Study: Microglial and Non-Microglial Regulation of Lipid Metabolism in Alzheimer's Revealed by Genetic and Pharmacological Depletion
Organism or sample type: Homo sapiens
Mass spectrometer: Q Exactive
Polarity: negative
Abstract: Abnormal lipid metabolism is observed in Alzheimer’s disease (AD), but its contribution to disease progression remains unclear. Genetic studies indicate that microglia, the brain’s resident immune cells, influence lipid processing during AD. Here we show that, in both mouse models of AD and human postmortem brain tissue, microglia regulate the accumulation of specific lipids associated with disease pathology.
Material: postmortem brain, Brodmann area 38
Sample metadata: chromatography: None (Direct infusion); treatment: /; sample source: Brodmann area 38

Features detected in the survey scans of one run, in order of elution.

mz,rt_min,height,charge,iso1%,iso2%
581.509,1.39,4.1e4,-,-,-
975.525,1.39,3.5e4,-,-,-
744.512,1.39,3.5e4,-,-,-
844.598,1.39,3.1e4,-,-,-
691.314,1.39,2.9e4,-,-,-
774.500,1.39,2.7e4,-,-,-
863.613,1.39,2.4e4,-,-,-
976.922,1.39,2.1e4,-,-,-
723.451,1.40,3.7e4,-,-,-
887.603,1.40,2.8e4,-,-,-
807.567,1.40,2.7e4,-,-,-
854.491,1.40,1.9e4,-,-,-
728.505,1.40,2.8e4,-,-,-
674.395,1.41,3.1e4,-,-,-
644.834,1.41,2.9e4,-,-,-
936.930,1.43,4.7e4,-,-,-
580.358,1.43,3.7e4,-,-,-
805.495,1.44,5.9e4,-,-,-
721.496,1.44,4.0e4,-,-,-
882.505,1.44,3.8e4,-,-,-
886.500,1.44,3.2e4,-,-,-
565.514,1.44,3.0e4,-,-,-
716.323,1.44,2.9e4,-,-,-
842.539,1.44,2.7e4,-,-,-
786.558,1.45,3.1e4,-,-,-
824.569,1.45,2.7e4,-,-,-
700.479,1.46,2.9e4,-,-,-
977.779,1.46,2.8e4,-,-,-
767.558,1.46,2.6e4,-,-,-
942.919,1.46,2.7e4,-,-,-
608.280,1.47,6.5e4,-,-,-
797.542,1.47,6.1e4,-,-,-
893.613,1.47,5.9e4,-,-,-
820.542,1.47,5.7e4,-,-,-
892.526,1.47,5.6e4,-,-,-
678.459,1.47,4.8e4,-,-,-
739.375,1.47,4.3e4,-,-,-
736.435,1.47,4.1e4,-,-,-
738.954,1.47,4.1e4,-,-,-
682.584,1.47,4.0e4,-,-,-
943.795,1.47,3.7e4,-,-,-
617.366,1.47,3.6e4,-,-,-
696.367,1.47,3.1e4,-,-,-
950.525,1.47,2.9e4,-,-,-
845.560,1.47,2.9e4,-,-,-
781.528,1.47,2.7e4,-,-,-
802.510,1.47,2.7e4,-,-,-
643.428,1.47,2.6e4,-,-,-
902.538,1.47,2.5e4,-,-,-
852.526,1.47,2.1e4,-,-,-
849.504,1.48,2.8e4,-,-,-
881.492,1.48,2.4e4,-,-,-
724.444,1.48,2.4e4,-,-,-
805.551,1.48,2.1e4,-,-,-
774.500,1.49,2.2e4,-,-,-
599.495,1.53,6.2e4,-,-,-
587.315,1.53,3.9e4,-,-,-
765.304,1.53,3.7e4,-,-,-
718.460,1.53,3.6e4,-,-,-
776.501,1.53,3.3e4,-,-,-
762.514,1.53,2.9e4,-,-,-
988.835,1.53,2.8e4,-,-,-
581.272,1.53,2.5e4,-,-,-
644.834,1.53,2.3e4,-,-,-
827.450,1.54,6.8e4,-,-,-
800.537,1.54,6.7e4,-,-,-
715.320,1.54,5.2e4,-,-,-
882.504,1.54,3.3e4,-,-,-
801.398,1.54,2.6e4,-,-,-
586.309,1.54,2.6e4,-,-,-
782.428,1.54,2.4e4,-,-,-
794.943,1.54,2.3e4,-,-,-
603.267,1.54,2.2e4,-,-,-
728.506,1.54,2.1e4,-,-,-
835.568,1.54,1.9e4,-,-,-
740.507,1.55,4.4e4,-,-,-
772.391,1.55,3.2e4,-,-,-
752.506,1.55,2.4e4,-,-,-
575.164,1.55,2.4e4,-,-,-
698.966,1.55,2.4e4,-,-,-
854.491,1.55,2.4e4,-,-,-
870.543,1.55,2.1e4,-,-,-
593.231,1.56,4.4e4,-,-,-
586.226,1.57,2.0e4,-,-,-
831.531,1.57,1.7e4,-,-,-
889.554,1.58,2.9e4,-,-,-
620.351,1.58,2.5e4,-,-,-
632.324,1.59,3.2e4,-,-,-
646.366,1.59,2.2e4,-,-,-
717.266,1.59,1.8e4,-,-,-
771.387,1.60,6.8e4,-,-,-
841.560,1.60,4.2e4,-,-,-
887.471,1.60,5.7e4,-,-,-
721.331,1.60,3.8e4,-,-,-
943.532,1.60,3.1e4,-,-,-
821.546,1.60,3.1e4,-,-,-
841.494,1.60,3.0e4,-,-,-
691.314,1.60,2.7e4,-,-,-
688.387,1.60,2.5e4,-,-,-
643.428,1.60,2.3e4,-,-,-
